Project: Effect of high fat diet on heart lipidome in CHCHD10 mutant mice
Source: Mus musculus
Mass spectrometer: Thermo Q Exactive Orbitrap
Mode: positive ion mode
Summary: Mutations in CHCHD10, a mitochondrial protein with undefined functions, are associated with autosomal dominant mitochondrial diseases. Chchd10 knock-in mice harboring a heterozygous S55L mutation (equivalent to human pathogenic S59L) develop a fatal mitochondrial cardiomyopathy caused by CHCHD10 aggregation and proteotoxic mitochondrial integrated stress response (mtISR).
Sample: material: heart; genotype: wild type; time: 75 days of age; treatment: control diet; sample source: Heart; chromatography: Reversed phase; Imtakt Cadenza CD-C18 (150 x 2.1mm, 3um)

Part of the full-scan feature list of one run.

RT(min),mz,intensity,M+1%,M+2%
10.36,522.4364,3.2e5,34,-
10.38,848.5790,4.0e5,49,-
10.40,818.5897,7.7e5,48,14
10.42,672.5046,6.3e5,47,-
10.46,654.4516,5.9e5,49,11
10.46,644.5101,5.3e5,39,10
10.46,494.3604,3.8e5,28,-
10.46,677.4597,3.1e5,42,13
10.48,682.4839,3.0e5,62,19
10.52,336.3258,7.8e5,26,3
10.56,772.5482,5.5e5,47,-
10.58,798.5636,8.3e5,51,-
10.60,284.2945,3.4e5,19,-
10.62,884.5431,1.3e6,57,19
10.62,889.4985,7.2e5,51,16
10.62,385.2734,5.2e5,29,-
10.62,911.4804,3.1e5,64,14
10.62,867.5171,2.8e5,57,17
10.64,354.4091,2.6e6,27,4
10.64,796.5477,3.8e5,51,-
10.66,391.2839,9.4e5,28,-
10.66,413.2659,4.1e5,29,5
10.68,340.3936,3.3e6,24,3
10.71,774.5637,5.4e5,45,-
10.81,326.3779,1.8e6,25,3
10.95,393.2974,4.0e5,24,-
11.08,860.5432,3.4e5,58,20
11.10,772.5483,3.8e5,48,-
11.12,606.4493,3.9e5,33,9
11.20,580.4336,1.0e6,32,8
11.22,798.5638,4.6e5,50,-
11.22,624.4469,3.4e5,40,10
11.24,473.3179,1.5e6,34,6
11.26,574.4383,4.6e5,38,8
11.26,518.3759,2.5e5,35,-
11.41,836.5435,5.2e5,52,-
11.41,841.4989,3.0e5,53,16
11.45,925.5197,3.8e5,47,15
11.49,661.4651,3.0e5,41,-
11.51,656.5096,5.5e5,40,-
11.89,370.4040,8.6e5,27,4
11.89,798.5635,3.6e5,51,-
11.91,886.5583,6.8e5,57,22
11.91,891.5138,3.9e5,53,16
11.93,856.5113,3.6e6,53,17
11.93,878.4932,1.1e6,52,17
11.93,900.4751,4.6e5,55,17
11.93,776.5792,3.7e5,48,14
11.99,606.4757,1.1e6,34,7
11.99,628.4576,2.9e5,40,-
12.07,850.5945,7.4e5,54,-
12.11,776.2318,3.1e5,71,57
12.13,852.5535,3.6e5,53,17
12.22,848.5792,4.7e5,51,-
12.38,802.5942,4.9e5,66,-
12.38,594.4489,3.0e5,32,-
12.44,321.3147,2.2e6,24,-
12.44,360.3229,6.4e5,24,-
12.44,303.3042,4.0e5,29,-
12.50,854.4928,2.0e6,50,-
12.50,876.4747,8.4e5,52,22
12.50,892.4437,2.5e5,65,-
12.52,870.4619,2.8e5,50,-
12.52,312.3255,2.7e5,24,-
12.58,512.4669,2.6e5,42,-
12.62,774.5640,3.5e5,47,-
12.64,612.1625,4.5e5,-,-
12.66,826.5945,1.4e6,49,11
12.66,850.5347,9.8e5,57,18
12.66,673.5006,3.5e5,50,16
12.66,858.5267,2.8e5,-,-
12.68,800.5786,6.8e5,48,-
12.68,668.5454,4.2e5,48,-
12.68,900.5587,3.7e5,58,-
12.68,419.3149,3.6e5,31,-
12.70,848.5776,5.1e5,55,-
12.70,905.5138,2.9e5,53,19
12.72,798.5635,5.9e5,48,-
12.72,623.5042,2.6e5,41,-
12.75,824.5785,6.8e5,51,-
12.75,778.5373,4.0e5,55,20
12.75,620.4913,3.7e5,36,11
12.77,552.1964,3.6e5,45,28
12.77,796.5481,3.3e5,51,-
12.79,820.5479,4.2e5,48,-
12.81,802.5942,3.9e5,50,-
12.81,576.4652,3.5e5,36,-
12.85,822.5638,4.6e5,51,-
12.91,728.5216,2.7e5,51,12
12.95,612.1626,6.6e5,59,38
12.95,830.4950,3.1e5,61,-
12.97,808.5112,1.2e6,43,14
12.99,802.5372,3.2e5,-,-
13.01,900.5503,1.3e6,60,16
13.01,985.5275,2.8e5,53,24
13.03,838.5584,8.5e5,50,17
13.03,914.4299,7.5e5,61,25
13.03,843.5134,6.4e5,46,13
13.03,956.4761,3.7e5,70,17
13.05,869.3716,1.2e6,60,18
13.05,891.3532,8.2e5,49,16
13.05,970.4924,6.6e5,78,25
13.05,907.3272,5.5e5,54,22
13.05,886.3980,4.8e5,56,17
13.05,339.2889,3.1e5,20,-
13.05,821.5302,2.7e5,47,18
13.09,816.5523,3.4e5,44,18
13.11,842.5895,2.7e5,51,-
13.15,312.3255,2.5e6,23,2
13.15,1169.7140,8.3e5,66,25
13.15,754.5369,6.9e5,49,14
13.15,854.5681,5.0e5,57,18
13.15,1191.6968,4.9e5,62,28
13.17,671.4856,3.0e5,40,-
13.19,805.5557,3.6e6,-,-
13.21,826.5341,5.2e5,58,-
13.26,1153.7191,1.0e6,64,27
13.26,1175.7009,6.2e5,60,27
13.28,717.5531,7.6e5,44,10
13.30,800.5767,3.6e5,-,-
13.32,657.2340,3.8e5,33,11
13.34,786.5055,1.9e6,52,15
13.36,808.4841,4.8e5,47,14
13.44,858.5263,6.7e5,53,21
13.46,826.5938,5.7e5,48,18
13.48,816.4931,3.0e5,57,-
13.50,800.5185,1.8e6,49,-
13.50,885.4963,3.6e5,45,-
13.56,628.6126,4.1e5,42,-
13.58,834.5262,3.5e5,53,-
13.60,812.5565,5.3e5,49,57
13.60,816.5530,3.3e5,52,-
13.60,819.5128,3.2e5,38,23
13.62,608.4640,2.4e6,36,14
13.62,802.5334,8.3e5,47,-
13.62,961.5270,5.7e5,52,-
13.64,876.5493,3.5e6,59,-
13.64,892.5232,8.2e5,55,50
13.64,822.5617,2.6e5,-,-
13.66,884.5395,1.7e6,51,16
13.66,630.4455,2.8e5,35,-
13.68,804.6143,2.5e5,-,-
13.72,826.5336,5.6e6,49,16
13.72,927.4942,8.5e5,58,25
13.74,900.5575,3.2e6,56,24
13.74,623.5021,2.3e6,42,10
13.74,905.5131,2.2e6,61,22
13.74,842.5076,1.4e6,51,17
13.74,883.5310,1.3e6,-,-
13.74,326.3410,1.1e6,27,-
13.74,911.5111,8.2e5,56,17
13.74,921.4824,3.7e5,58,29
13.74,599.5021,3.2e5,47,-
13.74,788.5429,2.9e5,71,-
13.76,642.6282,3.2e5,48,-
13.76,792.5516,2.6e5,65,-
13.78,836.5200,1.6e6,51,18
13.80,880.5828,2.7e6,55,18
13.80,858.4998,4.0e5,54,-
13.80,684.5390,2.6e5,-,-
13.82,675.5420,6.4e6,42,10
13.82,697.5238,9.4e5,45,11
13.84,678.5054,1.6e6,39,9
13.88,926.5735,9.8e5,56,22
13.88,931.5288,6.8e5,50,17
13.88,649.5183,6.5e5,47,16
13.88,909.5471,3.5e5,66,21
13.88,848.5782,2.5e5,56,-
13.98,762.5051,7.2e5,54,17
13.98,795.5133,6.1e5,43,12
13.98,790.5602,5.4e5,51,-
13.98,773.5306,3.5e5,46,-
14.00,590.4802,4.1e5,38,-
14.00,337.2729,3.4e5,22,-
14.02,494.5650,2.9e5,41,-
14.04,798.5628,3.0e5,-,-
14.06,852.4755,3.3e5,-,-
14.06,629.4378,2.8e5,-,-
14.08,850.2500,4.5e5,192,-
14.08,851.2472,3.5e5,-,-
14.08,726.5021,3.2e5,29,-
14.08,972.5039,2.9e5,-,-
14.10,808.5105,4.5e6,53,16
14.10,723.5382,4.0e6,39,9
14.10,704.5205,3.3e6,46,-
14.12,937.5266,5.1e6,54,22
14.12,910.5065,1.3e6,-,-
14.12,776.5176,1.1e6,38,-
14.12,888.6206,1.0e6,-,-
14.12,739.5144,7.3e5,-,-
14.12,950.5223,5.6e5,-,-
14.14,953.5005,1.4e6,-,-
14.14,728.5215,9.4e5,-,-
14.18,914.5222,1.3e6,-,-
14.19,841.5531,2.0e6,-,-
14.19,849.5426,1.8e6,120,-
14.19,705.5514,1.7e6,48,-
14.21,853.0518,4.6e6,24,-
14.23,830.4615,3.6e6,-,-
14.23,831.5048,3.6e6,-,-
